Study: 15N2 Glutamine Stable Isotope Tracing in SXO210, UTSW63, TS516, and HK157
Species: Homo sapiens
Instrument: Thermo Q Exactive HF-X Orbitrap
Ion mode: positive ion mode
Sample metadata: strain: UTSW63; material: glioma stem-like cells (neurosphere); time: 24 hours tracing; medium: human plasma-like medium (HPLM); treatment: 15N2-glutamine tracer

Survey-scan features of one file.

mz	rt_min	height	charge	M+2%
224.838	1.08	4.6e5	-	-
678.476	1.10	7.2e5	1	-
546.398	1.10	6.6e5	1	-
810.554	1.10	4.1e5	1	-
635.453	1.10	3.5e5	-	-
813.681	1.10	3.5e5	1	-
725.528	1.10	2.9e5	-	-
244.189	1.10	2.7e5	-	-
679.435	1.12	8.5e5	1	-
502.372	1.12	3.8e5	1	-
81.394	1.12	3.6e5	-	-
87.399	1.12	3.5e5	-	-
224.841	1.12	3.1e5	-	-
628.380	1.12	3.1e5	2	-
84.620	1.12	2.8e5	-	-
837.529	1.13	2.5e6	1	12
130.159	1.13	2.3e6	1	-
88.075	1.13	1.2e6	-	-
158.153	1.13	1.2e6	-	-
731.603	1.13	8.3e5	1	17
456.403	1.13	4.8e5	1	-
730.591	1.13	3.5e5	-	-
482.418	1.13	2.5e5	-	-
701.556	1.15	6.5e5	1	-
454.387	1.15	5.0e5	-	-
356.351	1.15	2.8e5	-	-
290.268	1.17	2.7e6	-	-
102.091	1.17	2.8e5	-	-
184.073	1.19	2.9e6	-	-
86.096	1.19	1.4e6	-	-
88.075	1.19	1.4e6	-	-
171.148	1.19	1.2e6	-	-
104.107	1.19	1.1e6	-	-
114.066	1.19	9.1e5	-	-
111.091	1.19	5.8e5	-	-
83.060	1.23	1.3e6	1	-
258.242	1.25	9.4e5	-	-
703.572	1.27	4.0e6	-	-
426.356	1.27	1.6e6	-	-
428.372	1.27	1.5e6	1	5
330.335	1.27	4.4e5	-	-
398.325	1.29	2.9e5	1	-
272.257	1.31	6.4e5	1	-
172.132	1.31	5.8e5	-	-
790.556	1.31	4.9e5	1	-
476.305	1.31	2.5e5	1	-
122.096	1.33	8.3e5	-	-
400.340	1.33	7.3e5	1	-
427.359	1.33	3.7e5	-	-
109.101	1.33	2.9e5	-	-
290.268	1.35	1.2e7	1	1
524.369	1.35	3.9e5	-	-
432.278	1.35	3.3e5	1	-
135.101	1.35	2.9e5	-	-
88.075	1.37	1.6e6	-	-
522.353	1.37	9.7e5	1	-
388.252	1.37	5.4e5	1	-
326.377	1.39	9.6e6	1	2
360.361	1.39	1.6e6	1	5
344.227	1.39	5.0e5	-	-
368.424	1.39	3.8e5	1	-
84.081	1.48	8.0e5	-	-
300.200	1.48	4.6e5	-	-
298.346	1.50	1.4e7	1	1
230.247	1.50	4.4e5	1	-
283.174	1.52	4.3e5	1	-
114.091	1.54	3.8e6	-	-
75.055	1.56	3.2e6	-	-
88.075	1.56	1.5e6	-	-
114.091	1.58	1.2e7	-	-
256.174	1.58	4.0e5	-	-
239.148	1.60	1.3e6	1	-
195.122	1.60	1.1e6	-	-
114.091	1.64	2.2e7	1	-
312.361	1.64	3.1e5	-	-
332.330	1.66	1.1e7	1	2
75.055	1.66	3.6e6	-	-
274.273	1.66	1.2e6	-	-
496.337	1.66	8.2e5	1	-
494.322	1.66	3.2e5	-	-
195.122	1.68	3.7e6	1	-
141.113	1.68	1.8e6	1	-
217.104	1.68	3.9e5	-	-
270.314	1.69	2.2e6	1	-
172.096	1.69	4.3e5	-	-
373.060	1.73	7.4e5	1	8
357.086	1.75	5.4e5	1	-
304.309	1.75	2.8e5	-	-
138.091	1.75	2.5e5	-	-
305.302	1.77	7.4e6	-	-
160.042	1.77	3.8e6	1	2
335.105	1.77	1.9e6	1	3
176.070	1.77	1.8e6	1	-
114.037	1.79	3.0e5	-	-
83.060	1.81	1.9e6	-	-
91.054	1.81	5.8e5	-	-
75.055	1.83	3.7e6	-	-
112.112	1.85	8.0e5	-	-
141.113	1.92	1.9e6	-	-
151.096	1.92	1.4e6	-	-
173.078	1.92	5.1e5	-	-
168.122	1.92	4.2e5	-	-
244.190	1.96	1.1e6	1	-
304.306	1.96	3.5e5	-	-
198.184	1.96	2.9e5	-	-
226.179	1.98	2.4e6	1	-
88.075	1.98	1.8e6	-	-
266.171	1.98	4.5e5	-	-
75.055	2.00	3.7e6	-	-
83.060	2.00	1.9e6	-	-
480.306	2.00	2.8e5	-	-
99.055	2.00	2.5e5	-	-
304.299	2.02	3.8e7	1	-
466.290	2.02	5.3e5	1	-
171.112	2.02	4.2e5	-	-
212.236	2.02	3.5e5	-	-
325.272	2.02	3.4e5	1	-
284.330	2.04	8.7e5	1	-
75.055	2.06	3.8e6	-	-
122.081	2.06	4.6e5	-	-
131.081	2.06	3.2e5	-	-
89.071	2.08	3.0e6	1	-
212.163	2.10	3.7e5	-	-
206.138	2.12	1.2e6	1	-
306.305	2.12	4.5e5	1	-
275.195	2.12	4.1e5	1	-
123.055	2.14	4.6e7	1	-
80.049	2.16	6.0e5	-	-
304.309	2.16	3.5e5	-	-
123.055	2.17	7.6e7	1	-
124.052	2.17	3.3e5	-	-
304.309	2.17	2.8e5	-	-
123.055	2.25	3.0e7	-	-
123.055	2.33	1.4e7	-	-
207.017	2.35	4.4e5	-	-
394.175	2.37	3.6e5	1	-
75.055	2.39	3.8e6	-	-
88.075	2.47	1.8e6	-	-
193.001	2.47	2.9e5	-	-
141.113	2.49	2.2e6	-	-
75.055	2.50	3.2e6	1	-
89.071	2.52	1.5e6	-	-
75.055	2.54	3.7e6	-	-
83.060	2.64	1.8e6	-	-
393.172	2.66	2.1e6	-	-
171.112	2.66	3.4e5	-	-
130.086	2.66	2.5e5	-	-
75.055	2.76	3.3e6	-	-
118.086	2.76	1.0e6	-	-
89.071	2.88	1.4e6	-	-
170.128	2.91	3.0e5	-	-
141.113	2.97	2.2e6	-	-
170.081	2.99	1.7e6	1	-
83.060	3.07	1.8e6	-	-
75.055	3.09	3.2e6	-	-
141.113	3.11	2.4e6	-	-
89.071	3.11	1.5e6	-	-
171.112	3.11	3.9e5	-	-
130.159	3.13	1.9e6	-	-
88.112	3.13	5.7e5	-	-
75.055	3.15	3.0e6	-	-
75.055	3.19	3.2e6	-	-
231.061	3.19	2.5e5	1	-
118.122	3.21	3.1e5	-	-
75.055	3.26	3.0e6	-	-
75.055	3.28	3.0e6	-	-
212.095	3.32	4.4e6	-	-
75.055	3.32	3.1e6	-	-
83.060	3.36	1.9e6	-	-
75.055	3.40	3.1e6	-	-
171.112	3.40	4.0e5	-	-
141.113	3.42	2.3e6	-	-
89.071	3.42	1.6e6	-	-
134.081	3.44	3.5e5	-	-
75.055	3.48	3.2e6	-	-
88.076	3.52	1.7e6	-	-
83.060	3.54	2.0e6	-	-
130.159	3.56	1.9e6	-	-
170.128	3.56	3.4e5	-	-
75.055	3.58	3.3e6	1	-
83.060	3.62	1.9e6	-	-
89.071	3.62	1.7e6	-	-
212.095	3.66	3.6e6	-	-
75.055	3.66	3.1e6	-	-
88.076	3.66	1.6e6	-	-
141.113	3.67	2.4e6	-	-
89.071	3.71	1.7e6	-	-
75.055	3.73	3.0e6	-	-
153.063	3.73	3.5e5	-	-
170.128	3.77	3.4e5	-	-
88.076	3.79	1.5e6	-	-
118.086	3.85	1.3e6	-	-
83.060	3.87	1.6e6	-	-
75.055	3.89	2.5e6	-	-
75.055	3.93	2.6e6	-	-
118.122	3.97	1.4e6	-	-
118.086	3.97	1.2e6	-	-
75.055	4.05	2.7e6	-	-
88.076	4.05	1.2e6	-	-
75.055	4.09	2.8e6	-	-
153.063	4.09	4.4e5	1	-
89.071	4.11	1.8e6	-	-
118.122	4.13	4.0e6	1	-
86.096	4.14	7.3e5	1	-
118.122	4.16	4.4e6	1	-
88.075	4.16	1.1e6	-	-
118.086	4.18	1.4e6	-	-
101.071	4.18	5.9e5	-	-
230.247	4.26	6.8e5	1	-
89.071	4.30	1.5e6	-	-
75.055	4.32	2.2e6	-	-
171.112	4.34	5.2e5	-	-
83.060	4.40	1.4e6	-	-
118.086	4.42	1.7e6	-	-
89.071	4.46	1.4e6	-	-
134.117	4.48	1.8e6	1	-
268.103	4.48	1.1e6	1	-
136.061	4.48	1.1e6	1	-
118.086	4.54	1.8e6	-	-
141.113	4.56	1.4e6	-	-
114.066	4.56	7.5e5	-	-
171.149	4.56	5.9e5	-	-
171.112	4.56	5.0e5	-	-
153.063	4.56	3.2e5	-	-
232.153	4.58	1.1e6	1	-
148.042	4.60	2.9e6	1	2
210.109	4.60	7.0e5	1	-
170.117	4.60	3.7e5	1	-
118.086	4.64	1.9e6	-	-
114.091	4.64	5.4e5	-	-
112.895	4.65	2.6e5	-	-
114.066	4.67	2.8e7	1	-
89.071	4.67	1.4e6	-	-
136.048	4.67	7.0e5	-	-
227.124	4.67	3.6e5	-	-
83.060	4.69	1.5e6	-	-
75.055	4.69	1.5e6	-	-
152.022	4.69	5.6e5	-	-
118.086	4.77	2.1e6	-	-
250.050	4.77	6.0e5	-	-
171.112	4.77	5.2e5	-	-
210.133	4.77	3.5e5	-	-
139.050	4.77	2.8e5	-	-
222.115	4.79	9.7e6	1	2
244.097	4.79	1.4e6	1	2
260.071	4.79	1.4e6	1	5
282.052	4.79	2.7e5	-	-
130.159	4.83	2.0e6	-	-
234.076	4.87	6.4e5	-	-
89.071	4.89	1.3e6	-	-
95.060	4.89	2.5e5	-	-
102.128	4.91	1.9e6	-	-
83.060	4.91	1.4e6	-	-
118.086	4.93	2.1e6	-	-
146.027	4.99	7.5e5	-	-
137.045	5.01	7.3e5	1	-
171.149	5.01	6.4e5	-	-
88.075	5.01	5.9e5	-	-
130.159	5.03	3.5e6	1	-
75.055	5.03	1.1e6	-	-
83.060	5.07	1.3e6	-	-
128.953	5.07	5.8e5	-	-
75.055	5.08	1.0e6	-	-
78.955	5.08	4.2e5	-	-
171.149	5.20	6.8e5	-	-
102.128	5.22	2.3e6	-	-
83.060	5.22	1.1e6	-	-
198.159	5.24	6.0e5	-	-
171.112	5.30	3.2e5	-	-
165.050	5.32	3.7e5	-	-
118.122	5.34	1.1e6	-	-
112.050	5.34	4.0e5	-	-
94.929	5.38	3.0e5	-	-
88.112	5.42	7.6e5	-	-
75.055	5.44	6.1e5	-	-
184.144	5.44	2.7e5	-	-
157.133	5.48	1.4e6	1	-
120.080	5.48	5.0e5	-	-
83.060	5.50	1.0e6	-	-
89.071	5.50	8.3e5	-	-
184.144	5.52	5.3e5	-	-
158.153	5.54	3.9e5	-	-
166.086	5.57	6.2e6	1	-
120.081	5.57	3.9e6	1	-
88.112	5.57	2.6e6	1	-
103.054	5.57	3.1e5	-	-
210.049	5.59	2.6e5	-	-
89.071	5.61	7.6e5	1	-
118.086	5.63	1.3e7	1	-
88.075	5.63	5.1e5	-	-
204.123	5.67	2.9e7	1	-
85.028	5.67	5.3e5	-	-
118.086	5.69	4.7e7	1	-
132.102	5.71	8.4e6	1	-
156.042	5.71	2.8e6	1	6
86.096	5.71	2.5e6	1	-
176.139	5.71	7.8e5	1	-
140.068	5.71	6.8e5	-	-
133.098	5.71	2.5e5	-	-
170.128	5.73	1.0e7	1	-
118.086	5.75	4.3e7	1	-
220.117	5.75	2.0e6	1	-
165.050	5.75	2.0e6	-	-
74.096	5.75	1.4e6	-	-
242.099	5.75	5.9e5	1	-
111.091	5.77	1.1e6	-	-
74.096	5.83	2.6e6	1	-
144.927	5.85	2.5e6	-	-
74.096	5.89	2.4e6	1	-
104.992	5.89	1.4e6	-	-
74.096	5.92	1.5e6	-	-
86.096	5.94	1.6e6	1	-
140.001	5.96	4.7e5	-	-
104.992	6.00	1.3e6	-	-
107.966	6.00	7.9e5	-	-
123.940	6.00	4.9e5	-	-
139.914	6.00	4.1e5	-	-
183.061	6.12	8.7e5	-	-
171.149	6.12	4.8e5	-	-
104.992	6.14	1.6e6	-	-
188.070	6.16	1.5e6	1	-
205.097	6.16	1.2e6	1	-
140.001	6.20	6.5e5	-	-
89.071	6.22	7.4e5	1	-
150.058	6.22	7.2e5	1	-
118.122	6.24	8.8e6	-	-
118.122	6.32	1.1e7	1	-
160.901	6.32	1.6e6	-	-
171.148	6.32	4.7e5	-	-
129.102	6.32	3.3e5	1	-
144.927	6.33	3.0e6	-	-
104.992	6.33	1.7e6	-	-
78.955	6.33	5.4e5	-	-
94.929	6.33	3.4e5	-	-
167.048	6.33	3.0e5	-	-
100.112	6.33	2.9e5	-	-
88.075	6.35	5.9e5	-	-
128.953	6.37	1.9e6	1	-
116.070	6.43	5.5e5	-	-
104.992	6.47	1.6e6	-	-
72.081	6.49	4.5e5	-	-
116.070	6.55	4.0e7	1	-
118.086	6.55	6.8e6	1	-
117.067	6.55	5.6e6	1	-
72.081	6.55	1.0e6	1	-
250.050	6.55	7.5e5	1	-
160.034	6.55	5.5e5	-	-
194.117	6.55	3.3e5	-	-
71.062	6.55	2.5e5	-	-
198.087	6.57	6.0e5	1	-
89.071	6.59	7.8e5	-	-
88.075	6.63	6.6e5	1	-
171.148	6.63	5.4e5	-	-
239.105	6.71	1.6e7	1	2
283.069	6.71	1.3e6	1	4
299.042	6.71	1.2e6	1	5
261.087	6.72	4.2e6	1	3
277.061	6.72	2.1e6	1	5
297.158	6.72	7.5e5	1	-
89.071	6.74	7.5e5	-	-
199.038	6.74	3.2e5	-	-
140.001	6.76	9.5e5	1	-
181.028	6.78	2.8e6	1	-
165.051	6.80	5.0e6	1	9
183.061	6.80	1.1e6	1	-
166.051	6.80	3.0e5	-	-
247.003	6.80	3.0e5	1	16
162.112	6.84	2.9e7	1	-
104.992	6.84	1.4e6	1	-
78.955	6.88	5.1e5	-	-
83.060	6.90	1.0e6	-	-
146.117	6.90	6.4e5	1	-
139.050	6.92	3.0e5	-	-
182.081	6.94	1.9e6	1	-
136.075	6.94	3.3e5	1	-
118.086	6.98	1.9e6	-	-
78.955	7.02	4.1e5	-	-
176.091	7.04	1.2e6	1	-
83.060	7.04	1.1e6	-	-
118.086	7.06	1.9e6	-	-
113.107	7.06	3.3e5	-	-
122.081	7.10	2.7e6	-	-
104.070	7.11	9.2e5	1	-
118.086	7.13	2.2e6	-	-
181.028	7.15	4.4e5	-	-
100.112	7.17	4.9e6	1	-
122.081	7.19	4.1e6	1	-
250.050	7.19	9.7e5	1	6
166.107	7.19	3.3e5	-	-
198.088	7.21	6.3e7	1	-
100.112	7.21	8.3e6	1	-
220.070	7.21	3.1e6	1	-
236.044	7.21	1.4e6	1	6
256.141	7.21	1.2e6	1	5
257.136	7.21	7.9e5	1	-
242.052	7.21	7.0e5	1	-
258.026	7.21	5.7e5	-	-
113.107	7.29	2.0e6	-	-
112.895	7.33	5.4e5	-	-
132.076	7.35	2.8e6	-	-
